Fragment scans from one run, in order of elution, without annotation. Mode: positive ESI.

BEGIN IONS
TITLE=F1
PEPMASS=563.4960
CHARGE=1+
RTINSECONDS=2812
563.4948 100
95.0844 42
109.0998 31
135.1149 21
121.0995 19
97.1000 19
251.2334 15
123.1152 15
111.1155 12
149.1304 10
137.1306 9
239.2335 7
151.1458 7
233.2228 6
93.0687 5
107.0840 5
391.4066 5
282.9709 4
163.1460 4
409.4172 3
265.2487 3
238.9812 3
END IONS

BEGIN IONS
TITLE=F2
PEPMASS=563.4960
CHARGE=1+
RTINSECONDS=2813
545.4438 100
251.1901 69
423.2590 43
239.2511 39
265.2664 26
409.3590 18
546.4376 14
233.2572 13
505.3509 13
237.2114 12
307.2747 11
303.1939 10
225.2124 9
507.5366 9
151.1863 9
135.0578 8
473.4660 8
469.2738 8
489.5387 8
547.3404 7
346.2363 7
341.0415 7
END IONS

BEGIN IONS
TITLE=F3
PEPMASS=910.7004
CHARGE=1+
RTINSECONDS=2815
650.5787 100
910.7006 46
892.6372 28
648.7711 26
850.6135 24
431.1279 22
823.7413 22
825.6102 21
649.7300 20
878.7419 20
700.4260 19
851.6135 18
901.4163 17
769.7383 15
627.5331 14
699.2776 13
834.3473 13
551.6971 12
626.4346 11
724.9867 11
756.4269 11
628.6727 10
END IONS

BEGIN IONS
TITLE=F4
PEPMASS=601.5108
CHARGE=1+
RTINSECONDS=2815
95.0843 100
601.5104 93
109.0998 65
121.0995 48
93.0687 40
107.0842 38
135.1150 33
123.1152 31
97.1000 29
163.1459 22
149.1302 19
133.0993 16
137.1306 14
161.1304 13
91.0532 13
339.2844 12
119.0839 12
265.2484 11
147.1147 10
239.2329 9
111.1152 9
263.2338 9
END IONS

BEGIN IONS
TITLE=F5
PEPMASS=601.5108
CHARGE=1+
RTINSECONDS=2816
339.2815 100
345.2942 74
319.3059 42
263.2817 29
313.2794 18
189.1464 14
289.3331 14
265.1626 14
527.6003 13
311.3437 13
131.0802 13
239.2009 12
583.4595 11
346.2663 10
545.5639 8
149.0995 7
203.1568 7
187.1131 7
270.7388 7
135.0761 7
315.3149 7
219.1674 7
END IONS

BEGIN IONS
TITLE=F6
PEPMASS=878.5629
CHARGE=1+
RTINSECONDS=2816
184.0706 100
793.4852 30
791.4462 15
819.6198 11
146.9795 10
END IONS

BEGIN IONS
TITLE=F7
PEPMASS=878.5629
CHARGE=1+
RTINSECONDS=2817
819.7388 100
860.5574 49
791.6882 46
793.7104 28
184.0553 13
679.5630 10
700.5482 10
861.5514 10
817.6084 9
740.3751 9
577.5248 8
749.7085 8
696.7257 7
676.9756 7
688.7290 7
842.6592 7
693.6414 7
442.0742 7
802.6346 7
287.0106 6
671.7410 6
797.6776 5
END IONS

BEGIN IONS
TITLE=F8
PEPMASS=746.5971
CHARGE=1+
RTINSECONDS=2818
364.3542 100
184.0412 49
660.9783 31
693.4022 26
365.3491 20
463.1977 19
623.6190 19
587.4745 18
574.7059 16
644.0497 16
493.1735 15
728.1089 14
605.6818 13
286.2830 12
687.5500 11
688.7314 10
383.2215 8
547.5265 6
622.7587 5
END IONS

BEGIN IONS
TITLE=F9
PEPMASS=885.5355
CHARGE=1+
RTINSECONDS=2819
184.0704 100
283.0146 66
540.4663 18
284.0182 18
185.0739 12
285.0193 11
124.9979 7
146.9797 6
203.0490 6
265.0047 5
95.0843 4
END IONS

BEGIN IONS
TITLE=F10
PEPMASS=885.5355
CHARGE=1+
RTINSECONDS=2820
625.5511 100
283.0102 64
624.7838 35
723.6013 34
623.5521 20
867.5267 17
284.8952 16
603.5735 15
283.9965 15
667.2040 9
841.7557 8
601.4461 8
868.6470 7
627.4105 6
702.5006 6
588.5548 6
618.5583 6
851.3049 5
855.2684 5
812.4152 5
602.4209 5
398.2081 4
END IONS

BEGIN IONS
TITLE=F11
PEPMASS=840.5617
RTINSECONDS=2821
822.7922 100
823.6897 91
655.6632 89
287.0446 81
633.7645 50
755.6772 50
781.4752 45
764.4791 42
753.6366 36
537.4316 31
766.5568 31
711.5725 26
802.6975 24
541.1106 19
512.4156 19
811.8928 19
626.9943 18
796.7168 18
184.0118 17
716.6467 17
636.5810 17
700.6788 16
END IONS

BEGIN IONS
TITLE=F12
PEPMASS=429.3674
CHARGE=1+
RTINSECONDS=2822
165.0887 100
429.3667 49
163.1095 19
205.1194 14
219.1350 11
191.1039 11
177.0885 9
98.9830 7
149.0941 7
233.1503 6
175.1094 6
401.3362 6
289.2125 5
303.2277 4
END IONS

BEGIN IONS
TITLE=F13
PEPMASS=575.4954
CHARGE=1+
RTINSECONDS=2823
575.4955 100
95.0843 56
109.0997 41
121.0995 37
135.1149 36
123.1151 26
97.0999 22
137.1305 16
149.1303 14
313.2695 13
93.0687 12
107.0841 12
237.2177 12
265.2487 12
111.1154 10
219.2075 9
163.1457 8
263.2327 7
247.2382 6
239.2332 5
133.0990 5
97.0637 5
END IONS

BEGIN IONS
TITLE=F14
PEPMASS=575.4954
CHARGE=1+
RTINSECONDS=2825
313.2699 100
265.2517 63
237.2092 53
339.2820 42
319.2692 24
501.5017 22
135.1319 20
321.2924 18
247.2350 16
557.5833 15
311.2186 15
293.2854 14
263.2896 14
219.1602 10
519.5842 8
245.2872 6
239.2695 6
175.1976 6
151.1776 5
123.1407 5
137.0569 5
341.3182 5
END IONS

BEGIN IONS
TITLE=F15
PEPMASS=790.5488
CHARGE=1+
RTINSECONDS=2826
772.5907 100
184.0514 75
605.7135 60
731.6097 36
523.4100 24
773.3528 24
354.2938 21
591.4633 16
460.1974 15
649.5439 15
760.5919 14
530.5049 13
736.8336 12
732.3010 11
667.6364 10
572.3518 10
353.2374 10
463.4059 10
622.3729 10
759.1857 8
747.4780 8
744.4478 8
END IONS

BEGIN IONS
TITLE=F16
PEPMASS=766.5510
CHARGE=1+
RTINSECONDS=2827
625.5451 100
707.3899 23
749.5641 20
184.0877 16
748.5142 13
341.3157 7
668.6801 5
723.5100 5
END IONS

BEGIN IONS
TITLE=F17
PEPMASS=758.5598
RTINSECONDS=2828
183.9884 100
740.5487 37
281.0208 13
503.1431 9
617.5656 6
741.4500 6
700.5702 6
429.2554 6
699.5552 6
573.5018 5
END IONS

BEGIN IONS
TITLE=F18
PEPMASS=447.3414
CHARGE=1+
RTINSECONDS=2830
289.1161 100
141.0987 49
307.1579 15
99.1107 8
85.1162 7
END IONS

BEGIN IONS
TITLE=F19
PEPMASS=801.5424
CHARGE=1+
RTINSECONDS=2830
219.2158 100
784.5709 75
783.6298 69
184.1400 41
742.5603 40
727.9196 34
728.5382 24
673.3877 19
559.8279 19
195.1722 15
439.2640 15
432.2701 9
465.4621 8
513.4378 8
785.6670 8
577.4111 7
509.3516 6
650.6398 5
END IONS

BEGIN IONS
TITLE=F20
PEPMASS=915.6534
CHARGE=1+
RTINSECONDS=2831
469.3758 100
897.5934 7
907.2175 4
END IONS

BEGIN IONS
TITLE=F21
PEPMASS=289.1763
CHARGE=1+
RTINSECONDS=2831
271.2766 100
243.1696 40
109.0842 23
189.1889 21
228.2561 19
107.1306 18
193.1588 15
246.9643 14
179.1346 14
233.1904 13
177.0707 12
195.1503 12
247.8080 11
201.2119 11
219.2451 11
163.1917 11
221.8783 10
249.1744 9
158.9499 9
180.1814 9
272.2569 5
149.0281 5
END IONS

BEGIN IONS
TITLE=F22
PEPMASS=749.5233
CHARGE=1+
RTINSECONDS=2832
184.0669 100
717.3556 25
313.2784 22
731.5946 18
547.6467 15
686.8938 13
691.6143 13
339.4127 12
712.7410 12
464.3888 10
625.2936 10
361.1623 9
185.0508 8
589.4459 7
493.3734 5
296.2607 5
518.3354 5
664.4642 5
359.3039 5
617.4545 5
END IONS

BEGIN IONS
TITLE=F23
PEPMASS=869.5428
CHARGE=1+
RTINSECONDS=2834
609.5461 100
810.5215 19
604.7966 16
851.5597 16
809.5278 15
723.6432 12
559.4240 10
796.1595 10
208.0400 8
770.6781 8
539.2265 8
541.4991 8
700.4679 7
379.4048 7
523.6149 6
603.1735 6
766.5645 6
684.5450 6
782.6370 6
650.3917 6
711.6167 6
341.2780 6
END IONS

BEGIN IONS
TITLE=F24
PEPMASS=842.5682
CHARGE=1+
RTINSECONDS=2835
657.6425 100
518.5658 62
782.5398 49
824.9619 44
701.6113 34
755.4856 30
825.7811 27
262.2286 27
724.7255 27
476.2971 22
500.6110 20
826.8181 18
666.8956 17
437.4493 17
801.1478 16
783.6005 16
752.6479 15
770.5781 15
560.4535 14
686.8903 13
662.5519 12
534.2905 12
END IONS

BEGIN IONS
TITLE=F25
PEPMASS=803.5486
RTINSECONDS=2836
785.6398 100
184.0338 67
786.8512 27
744.4856 20
519.4550 19
743.7009 16
767.6393 16
702.5969 16
219.1606 15
353.3596 13
639.3895 12
593.4646 12
650.5505 12
221.9520 11
459.8161 10
631.5438 10
595.6669 10
575.4701 10
641.5385 10
581.2788 10
678.1482 9
729.6564 9
END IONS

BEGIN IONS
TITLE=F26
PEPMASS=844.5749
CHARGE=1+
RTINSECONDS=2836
264.2648 100
184.0706 100
255.2282 10
282.2746 10
252.2652 10
520.5034 7
502.4901 5
END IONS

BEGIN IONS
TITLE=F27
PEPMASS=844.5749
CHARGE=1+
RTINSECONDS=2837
659.6602 100
502.4842 36
520.5875 36
264.2923 31
682.6816 19
826.5911 17
724.5334 10
184.0443 8
757.4725 8
788.4851 8
562.5500 6
785.8195 6
784.6913 5
787.4589 5
661.2640 5
827.8556 5
458.2673 4
327.3477 4
END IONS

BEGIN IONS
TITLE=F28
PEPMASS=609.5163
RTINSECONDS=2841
281.1932 100
591.4438 46
553.3458 26
592.4235 24
141.1858 22
155.1932 21
463.3710 19
147.1356 17
403.3749 16
453.8673 15
595.6685 14
215.0113 14
578.1523 14
263.2851 12
253.1344 11
369.1760 10
349.3658 10
421.3031 10
312.3246 10
549.9279 10
449.4359 10
187.0660 10
END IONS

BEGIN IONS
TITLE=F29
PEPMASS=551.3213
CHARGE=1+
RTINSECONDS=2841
439.1971 100
383.1360 36
495.2592 12
327.0735 5
END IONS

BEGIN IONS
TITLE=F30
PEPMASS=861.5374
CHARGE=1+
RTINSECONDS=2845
844.7070 100
775.7131 41
602.7188 28
846.0114 22
656.2048 17
700.6202 14
520.5277 13
835.5425 12
824.8678 12
803.7446 12
634.4825 11
764.8419 10
601.5963 10
677.7786 10
788.9001 9
606.2858 9
521.4277 9
679.7231 9
644.8618 8
834.0013 8
632.3320 7
827.6726 7
END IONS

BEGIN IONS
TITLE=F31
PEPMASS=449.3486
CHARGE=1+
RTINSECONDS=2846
291.0764 100
290.1126 76
141.0284 44
142.0683 36
289.1033 25
449.3474 21
85.1174 15
309.1946 15
431.3453 13
308.1317 12
143.1225 10
307.2541 5
393.1350 5
150.0137 4
END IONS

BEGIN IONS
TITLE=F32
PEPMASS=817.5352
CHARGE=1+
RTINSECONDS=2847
184.0705 100
219.1709 53
283.0143 25
327.2477 20
328.2516 13
185.0746 12
198.9710 7
535.4955 5
END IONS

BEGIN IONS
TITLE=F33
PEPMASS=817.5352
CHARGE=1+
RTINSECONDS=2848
535.5918 100
799.5520 74
283.0801 71
808.3247 29
198.9668 22
598.2993 20
557.5947 20
575.6353 19
757.4581 18
659.4989 17
599.5350 17
561.2031 16
758.3687 16
562.3203 15
219.0209 13
379.3065 12
763.2582 12
637.4210 11
534.2031 11
541.4800 11
680.7035 11
373.3499 10
END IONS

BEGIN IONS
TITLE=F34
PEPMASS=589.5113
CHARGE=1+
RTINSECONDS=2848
589.5096 100
95.0844 80
121.0996 65
135.1149 64
109.0998 54
97.1000 46
149.1304 34
265.2489 26
111.1153 26
251.2334 25
123.1153 23
107.0842 20
93.0687 15
137.1306 14
163.1458 14
247.2384 12
233.2232 11
151.1459 11
546.3518 9
153.1252 8
111.0791 6
139.1098 5
END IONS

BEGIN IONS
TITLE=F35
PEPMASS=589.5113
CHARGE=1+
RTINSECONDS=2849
251.1910 100
265.1889 88
515.4752 35
571.5113 35
321.3430 31
307.3837 21
135.0683 16
533.5703 16
233.2473 14
149.1060 13
546.4103 11
528.4038 11
151.1106 10
247.2871 10
252.1318 9
223.1810 9
572.5216 8
177.1280 8
401.2556 8
237.1950 8
289.2158 7
163.1314 7
END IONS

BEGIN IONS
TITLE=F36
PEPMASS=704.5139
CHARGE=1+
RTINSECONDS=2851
184.0450 100
185.1227 21
687.1563 11
688.2011 5
495.4397 5
END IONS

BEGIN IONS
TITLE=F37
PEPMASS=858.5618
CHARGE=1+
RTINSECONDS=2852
858.5612 100
184.0662 50
283.0362 36
598.5132 34
799.6172 29
659.3347 20
840.3698 19
576.6152 17
841.1501 9
673.6948 8
651.5969 8
284.0098 7
795.7587 6
679.8777 6
841.8815 6
603.3660 6
815.7693 6
577.6456 5
632.2078 5
757.4760 5
616.5731 4
773.2911 4
END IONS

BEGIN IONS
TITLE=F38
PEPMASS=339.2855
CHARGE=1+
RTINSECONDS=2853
339.2847 100
95.0844 15
121.0996 12
135.1150 11
97.1000 11
109.0998 10
149.1304 6
265.2489 5
111.1155 5
123.1152 5
107.0842 5
247.2384 4
163.1459 3
93.0687 3
139.1098 2
97.0636 2
153.1252 2
125.0944 2
111.0792 2
165.1615 2
137.1305 1
151.1462 1
END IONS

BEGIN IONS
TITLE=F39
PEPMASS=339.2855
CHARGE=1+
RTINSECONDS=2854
265.2498 100
247.2200 41
135.1029 24
321.3472 16
149.1223 14
121.1500 14
167.1965 10
304.3424 9
151.1639 9
123.1195 8
163.1252 8
205.1727 7
137.1397 6
191.1862 5
153.1796 5
279.2843 5
END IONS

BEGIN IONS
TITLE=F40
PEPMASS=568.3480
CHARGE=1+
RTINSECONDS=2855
551.4520 100
550.4183 89
510.4505 16
428.4732 9
560.0672 8
509.3413 8
533.4744 5
308.2740 5
526.4746 5
311.3384 5
559.3019 4
END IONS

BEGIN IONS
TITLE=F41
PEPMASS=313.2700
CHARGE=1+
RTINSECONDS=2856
313.2697 100
95.0844 98
109.0998 67
257.2443 30
123.1152 28
97.0999 25
103.0741 15
111.0425 15
91.0530 12
137.1305 9
101.0587 9
117.0894 7
239.2346 7
129.0524 6
111.1156 6
159.0780 5
149.0217 5
121.1004 5
107.0839 5
135.1147 4
93.0685 4
END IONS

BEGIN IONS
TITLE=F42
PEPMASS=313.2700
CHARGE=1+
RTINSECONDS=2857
257.2573 100
239.2496 88
295.1778 23
109.0511 20
221.2153 13
137.1068 12
139.1635 9
97.1273 8
123.1032 7
205.1382 7
253.2115 5
258.8826 5
125.0593 4
END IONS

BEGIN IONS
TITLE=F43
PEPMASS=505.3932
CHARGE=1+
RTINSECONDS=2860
487.4826 100
488.3312 67
496.8508 42
447.2185 20
445.4832 17
431.0677 16
123.0652 16
473.3191 13
420.7871 10
393.2861 8
463.2822 6
489.0444 6
424.2045 5
469.2886 4
337.1013 4
END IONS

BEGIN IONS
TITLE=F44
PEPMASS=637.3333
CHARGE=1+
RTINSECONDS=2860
637.3329 100
431.1689 48
367.1985 15
581.2335 11
311.1366 10
375.1073 8
337.1881 5
281.1266 5
525.1713 4
385.2085 4
184.0708 3
393.0809 2
353.1833 2
END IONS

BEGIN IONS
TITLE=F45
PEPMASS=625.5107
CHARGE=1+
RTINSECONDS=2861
625.5090 100
95.0844 84
341.3000 63
119.0841 60
91.0531 57
109.0998 51
105.0686 44
339.2850 40
133.0995 39
93.0688 38
121.0997 37
107.0843 35
131.0839 35
117.0684 31
145.0992 27
135.1151 25
203.1763 25
123.1152 24
97.1000 20
159.1147 16
147.1155 16
304.9411 15
END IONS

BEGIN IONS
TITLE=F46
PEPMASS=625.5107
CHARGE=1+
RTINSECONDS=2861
341.3700 100
339.2818 95
361.2721 26
313.1971 23
203.1637 11
265.2401 8
199.1302 7
173.0513 7
533.6907 6
201.1061 6
295.1883 6
197.0502 5
269.1618 5
267.1510 5
169.0749 4
205.1759 4
END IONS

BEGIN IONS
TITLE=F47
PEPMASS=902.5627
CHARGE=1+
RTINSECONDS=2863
817.5206 100
902.5710 99
885.4845 95
884.4264 94
858.8380 60
717.7302 58
699.2683 55
787.5873 48
886.1982 46
741.6165 44
782.6957 43
839.6897 38
642.5843 37
768.4916 34
718.3645 34
866.7263 32
577.5320 32
463.2859 31
534.5415 31
279.1414 28
657.6743 28
665.6089 26
END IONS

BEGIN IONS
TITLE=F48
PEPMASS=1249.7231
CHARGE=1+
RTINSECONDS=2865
884.7444 100
1046.8197 70
885.7559 32
1047.7775 24
END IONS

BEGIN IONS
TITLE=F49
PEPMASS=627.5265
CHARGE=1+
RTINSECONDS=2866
345.2670 100
265.2908 31
289.2705 31
341.3855 26
203.1013 15
163.1194 15
553.5448 14
261.2229 13
342.3153 13
339.2943 12
159.1552 12
321.2824 10
247.1956 10
201.1923 10
571.5897 9
135.0976 9
215.2314 8
591.7311 8
189.1190 8
269.1022 8
237.1904 7
340.2565 7
END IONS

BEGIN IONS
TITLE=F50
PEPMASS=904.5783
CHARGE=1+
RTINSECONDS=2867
819.6622 100
286.9741 43
846.5822 14
845.8658 12
886.7307 11
844.7784 10
699.3871 9
686.5948 8
487.5318 8
579.4033 7
765.0322 7
793.7609 6
817.8182 6
574.4985 6
861.5947 6
650.3057 6
887.8656 5
549.1360 5
605.5718 5
847.5835 5
374.1697 5
591.4374 5
END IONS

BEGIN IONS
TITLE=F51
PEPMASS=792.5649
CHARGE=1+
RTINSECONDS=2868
184.0732 100
733.5824 94
609.5194 77
651.7203 68
749.5242 57
776.9398 37
705.7390 33
774.7267 30
265.1180 30
694.6726 26
757.3740 23
732.5790 22
463.4395 21
743.6376 21
585.0854 18
217.1078 17
758.5798 16
775.3364 15
720.1768 14
252.2482 14
390.3434 10
638.6920 10
END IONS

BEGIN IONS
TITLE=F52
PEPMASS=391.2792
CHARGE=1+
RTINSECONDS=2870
335.1044 100
348.8531 90
305.1078 90
332.3477 61
359.3595 60
153.0850 56
148.9640 53
191.2093 43
133.1101 38
237.0558 30
195.1559 27
249.2668 27
327.1494 24
350.3153 22
245.1862 16
END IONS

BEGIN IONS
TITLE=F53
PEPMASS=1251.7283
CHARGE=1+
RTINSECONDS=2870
1251.7285 100
885.5981 12
886.6004 10
1048.6511 5
884.5955 4
1047.6506 4
388.1163 1
1046.6404 1
END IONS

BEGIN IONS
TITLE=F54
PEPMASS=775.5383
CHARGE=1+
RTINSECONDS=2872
184.0443 100
757.5010 90
731.6309 22
509.1293 21
677.7543 21
715.4313 20
658.3197 18
515.3517 18
739.5892 17
595.3815 15
733.1968 15
643.4465 15
184.9950 15
760.3707 14
713.8488 14
634.5024 14
767.0250 13
639.3424 12
758.5193 12
759.1611 12
615.6895 12
281.3295 11
END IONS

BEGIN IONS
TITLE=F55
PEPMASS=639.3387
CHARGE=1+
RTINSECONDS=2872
639.3379 100
432.1719 58
433.1745 58
431.1684 24
368.2015 23
369.2045 20
312.1396 20
282.1293 14
311.1365 13
367.1981 12
281.1260 11
313.1419 11
376.1097 9
243.0143 8
338.1911 8
255.0741 7
337.1877 7
339.1941 7
256.0778 7
386.2122 6
387.2154 6
283.1318 6
END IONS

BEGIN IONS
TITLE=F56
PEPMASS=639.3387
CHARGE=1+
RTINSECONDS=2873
432.2433 100
433.2437 100
377.1159 47
431.2663 47
375.1721 38
376.1832 37
368.2163 28
311.2923 27
583.3182 26
582.2274 9
283.2277 8
354.1620 8
339.3532 6
312.2431 6
621.4958 6
282.1249 6
338.2084 5
564.2828 5
385.2115 5
535.1979 5
220.9501 5
337.2015 5
END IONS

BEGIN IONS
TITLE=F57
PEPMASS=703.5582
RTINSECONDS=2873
183.9861 100
184.9942 20
685.7126 19
186.0990 9
485.2608 7
END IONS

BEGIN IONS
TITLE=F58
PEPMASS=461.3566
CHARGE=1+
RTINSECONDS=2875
307.2989 100
321.2413 78
141.1649 77
443.4167 60
289.2135 52
444.3885 42
303.2108 28
155.1554 21
401.3715 17
167.0591 15
405.1833 11
432.3451 8
213.2084 7
357.2855 7
219.2450 6
343.3714 6
310.1807 6
417.3890 5
446.0843 5
367.3608 5
416.2306 5
397.4216 5
END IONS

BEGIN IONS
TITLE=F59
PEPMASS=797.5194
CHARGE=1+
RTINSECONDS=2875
339.2845 100
459.2418 60
120.9645 32
361.2661 12
184.0706 9
195.0001 5
END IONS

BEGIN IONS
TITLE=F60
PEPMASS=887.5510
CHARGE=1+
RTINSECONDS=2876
184.0706 100
627.5235 19
185.0745 12
345.2732 6
END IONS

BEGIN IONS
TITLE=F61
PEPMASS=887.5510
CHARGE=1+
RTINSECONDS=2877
627.6822 100
869.7972 22
184.0296 6
831.7421 5
813.4960 5
800.4706 5
729.7961 4
END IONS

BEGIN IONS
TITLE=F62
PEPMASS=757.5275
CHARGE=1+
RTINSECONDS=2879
184.0706 100
155.0083 19
339.2844 16
185.0742 11
195.0000 6
149.0427 6
95.0845 6
98.9829 5
124.9980 4
299.0584 4
END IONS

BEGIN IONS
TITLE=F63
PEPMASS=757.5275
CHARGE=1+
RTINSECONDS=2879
339.3485 100
739.7301 48
697.5029 19
519.1798 11
607.5902 9
683.5475 8
419.4308 6
471.4672 6
739.0576 6
184.0550 5
573.5940 5
END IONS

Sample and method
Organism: Homo sapiens
Mass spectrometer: LTQ Orbitrap Velos
Sample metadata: material: cultured lung cells, lipid extract; extract: MPLEx chloroform/methanol, organic phase (lipids); treatment: pandemic H1N1 influenza virus (Cal04); method: lipidomics LC-MS/MS, positive mode, C18 column, LTQ Orbitrap Velos; strain: Calu-3; time: 0 h
Project: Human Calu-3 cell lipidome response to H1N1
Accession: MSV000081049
